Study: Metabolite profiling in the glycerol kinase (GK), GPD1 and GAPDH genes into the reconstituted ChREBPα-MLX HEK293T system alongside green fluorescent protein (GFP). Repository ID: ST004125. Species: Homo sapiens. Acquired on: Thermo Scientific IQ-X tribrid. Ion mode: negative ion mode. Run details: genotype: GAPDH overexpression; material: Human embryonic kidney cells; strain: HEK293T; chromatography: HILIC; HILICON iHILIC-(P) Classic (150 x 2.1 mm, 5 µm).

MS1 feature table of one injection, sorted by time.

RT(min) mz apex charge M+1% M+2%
4.11 411.056 1.4e4 - - -
4.14 170.997 2.7e4 - - -
4.14 564.223 2.7e4 - - -
4.14 243.062 2.1e4 - - -
4.14 147.066 1.8e4 - - -
4.16 513.146 1.3e5 1 20 18
4.16 497.172 7.6e4 1 25 -
4.16 481.161 5.0e4 1 23 -
4.16 448.179 3.3e4 1 26 -
4.16 251.078 2.5e4 - - -
4.19 388.116 4.8e4 1 14 -
4.19 372.105 2.8e4 - - -
4.19 483.176 2.1e4 - - -
4.19 128.419 2.0e4 - - -
4.19 79.957 1.6e4 - - -
4.21 126.020 2.2e5 1 5 27
4.21 112.986 2.1e5 - - -
4.21 82.030 1.8e5 - - -
4.21 257.078 1.3e5 1 13 -
4.21 98.025 1.1e5 - - -
4.21 103.040 1.1e5 - - -
4.21 96.970 8.2e4 - - -
4.21 404.090 8.1e4 1 11 12
4.21 91.030 5.3e4 - - -
4.21 80.965 4.1e4 - - -
4.21 127.652 3.5e4 - - -
4.21 530.238 3.2e4 - - -
4.21 93.035 2.3e4 - - -
4.21 137.940 2.1e4 - - -
4.21 85.029 2.1e4 - - -
4.21 330.130 2.1e4 - - -
4.21 122.976 1.8e4 - - -
4.21 103.999 1.5e4 - - -
4.21 100.004 1.5e4 - - -
4.21 99.009 1.5e4 - - -
4.21 88.803 1.3e4 - - -
4.23 176.056 1.9e5 1 8 -
4.23 295.034 1.6e5 1 14 7
4.23 279.060 1.4e5 1 10 -
4.23 265.148 1.2e5 1 9 -
4.23 227.960 8.4e4 - - -
4.23 84.045 6.3e4 - - -
4.23 339.123 4.0e4 - - -
4.23 328.045 4.0e4 - - -
4.23 96.977 2.5e4 - - -
4.23 103.015 2.3e4 - - -
4.23 355.127 2.1e4 - - -
4.23 485.192 2.1e4 - - -
4.23 157.123 2.1e4 - - -
4.23 343.097 1.8e4 - - -
4.23 374.120 1.7e4 - - -
4.23 245.078 1.6e4 - - -
4.23 94.982 1.5e4 - - -
4.23 77.970 1.3e4 - - -
4.23 317.044 1.3e4 - - -
4.26 226.083 1.4e5 1 10 -
4.26 464.182 5.1e4 1 22 -
4.26 247.093 3.4e4 - - -
4.26 224.093 2.9e4 - - -
4.28 176.002 8.3e4 - - -
4.28 253.050 6.3e4 - - -
4.28 291.102 1.8e4 - - -
4.28 446.127 1.5e4 - - -
4.31 112.986 1.8e5 1 2 -
4.31 208.028 1.5e5 - - -
4.31 560.212 4.6e4 1 22 -
4.31 173.082 4.4e4 - - -
4.31 128.026 3.5e4 - - -
4.31 174.041 3.2e4 - - -
4.31 130.051 2.7e4 - - -
4.31 296.100 2.1e4 - - -
4.33 202.108 1.5e4 - - -
4.36 189.040 1.4e5 1 9 -
4.36 196.073 3.7e4 - - -
4.36 435.173 3.1e4 - - -
4.36 540.204 2.9e4 - - -
4.36 493.137 2.7e4 - - -
4.36 384.081 1.7e4 - - -
4.36 360.071 1.5e4 - - -
4.36 368.107 1.4e4 - - -
4.36 477.163 1.4e4 - - -
4.38 199.072 7.2e4 1 9 -
4.38 250.108 1.6e4 - - -
4.38 218.080 1.6e4 - - -
4.38 173.093 1.5e4 - - -
4.41 244.063 6.7e4 1 13 -
4.41 313.044 3.3e4 - - -
4.41 243.067 1.7e4 - - -
4.43 104.035 2.1e5 1 3 -
4.43 84.045 9.3e4 1 4 -
4.43 301.085 7.8e4 1 10 17
4.43 72.045 6.3e4 - - -
4.43 297.070 3.7e4 - - -
4.43 230.048 2.8e4 - - -
4.43 422.100 2.2e4 - - -
4.43 300.088 2.1e4 - - -
4.43 302.000 2.0e4 - - -
4.43 406.126 1.5e4 - - -
4.46 164.062 4.9e4 - - -
4.46 173.057 4.0e4 - - -
4.46 73.029 3.8e4 - - -
4.48 186.045 1.9e5 - - -
4.48 221.012 1.8e5 - - -
4.48 218.103 1.2e5 - - -
4.48 146.051 7.9e4 - - -
4.48 304.084 5.3e4 - - -
4.48 247.063 4.8e4 - - -
4.48 190.072 4.5e4 - - -
4.48 692.321 3.8e4 1 30 -
4.48 201.113 2.1e4 - - -
4.48 135.066 2.1e4 - - -
4.48 144.103 1.9e4 - - -
4.48 128.051 1.7e4 - - -
4.48 129.019 1.4e4 - - -
4.51 192.066 6.9e4 - - -
4.51 193.071 3.4e4 - - -
4.51 72.009 2.8e4 - - -
4.51 298.012 2.1e4 - - -
4.51 307.084 1.9e4 - - -
4.51 321.109 1.6e4 - - -
4.51 231.087 1.3e4 - - -
4.53 273.957 6.0e4 - - -
4.53 271.959 5.7e4 - - -
4.53 139.051 5.0e4 - - -
4.53 165.068 2.9e4 - - -
4.53 129.044 1.4e4 - - -
4.56 73.029 4.2e4 - - -
4.56 266.998 4.2e4 - - -
4.56 268.996 4.1e4 - - -
4.56 185.057 4.0e4 - - -
4.58 297.009 1.9e5 - - -
4.58 283.068 2.3e4 - - -
4.58 425.171 1.3e4 - - -
4.61 299.007 2.0e5 1 9 -
4.61 128.031 2.0e5 - - -
4.61 114.056 1.3e5 - - -
4.61 150.017 1.0e5 - - -
4.61 165.991 9.4e4 - - -
4.61 257.078 8.8e4 - - -
4.61 88.040 8.6e4 - - -
4.61 140.919 8.4e4 - - -
4.61 75.009 8.2e4 - - -
4.61 85.004 7.9e4 - - -
4.61 225.972 6.9e4 - - -
4.61 121.029 6.6e4 1 11 -
4.61 227.970 6.4e4 - - -
4.61 95.980 6.1e4 - - -
4.61 142.917 6.1e4 - - -
4.61 96.009 5.7e4 - - -
4.61 270.812 5.1e4 - - -
4.61 96.977 3.9e4 - - -
4.61 209.959 3.4e4 - - -
4.61 207.961 3.1e4 - - -
4.61 146.039 3.1e4 - - -
4.61 178.844 3.0e4 - - -
4.61 128.049 2.9e4 - - -
4.61 101.061 2.8e4 - - -
4.61 180.842 2.4e4 - - -
4.61 140.072 2.3e4 - - -
4.61 100.040 2.1e4 - - -
4.61 237.080 2.1e4 - - -
4.61 103.015 1.9e4 - - -
4.61 145.050 1.9e4 - - -
4.61 123.045 1.8e4 - - -
4.61 110.025 1.7e4 - - -
4.61 304.680 1.6e4 - - -
4.61 86.025 1.5e4 - - -
4.61 143.108 1.3e4 - - -
4.61 163.018 1.3e4 - - -
4.61 115.004 1.3e4 - - -
4.61 217.073 1.3e4 - - -
4.61 227.991 1.3e4 - - -
4.61 287.954 1.3e4 - - -
4.61 122.976 1.3e4 - - -
4.61 131.035 1.3e4 - - -
4.63 221.012 6.9e4 - - -
4.68 203.067 2.1e5 1 6 -
4.68 282.993 1.1e5 1 7 87
4.68 173.057 7.7e4 - - -
4.68 441.166 4.4e4 1 22 -
4.71 157.025 1.1e5 - - -
4.71 310.096 2.4e4 1 12 -
4.73 113.036 5.9e4 - - -
4.73 176.072 2.0e4 - - -
4.76 246.044 1.6e4 - - -
4.78 186.045 9.6e4 - - -
4.78 221.012 7.5e4 - - -
4.78 259.073 4.4e4 1 11 -
4.78 155.046 2.3e4 - - -
4.78 168.028 1.8e4 - - -
4.81 172.958 3.2e4 - - -
4.81 212.075 1.3e4 - - -
4.83 76.970 1.8e5 - - -
4.83 126.905 1.2e5 - - -
4.83 116.960 6.3e4 - - -
4.83 140.996 4.6e4 - - -
4.83 96.977 3.1e4 - - -
4.83 116.929 1.5e4 - - -
4.83 278.124 1.4e4 - - -
4.86 514.672 2.2e4 2 42 -
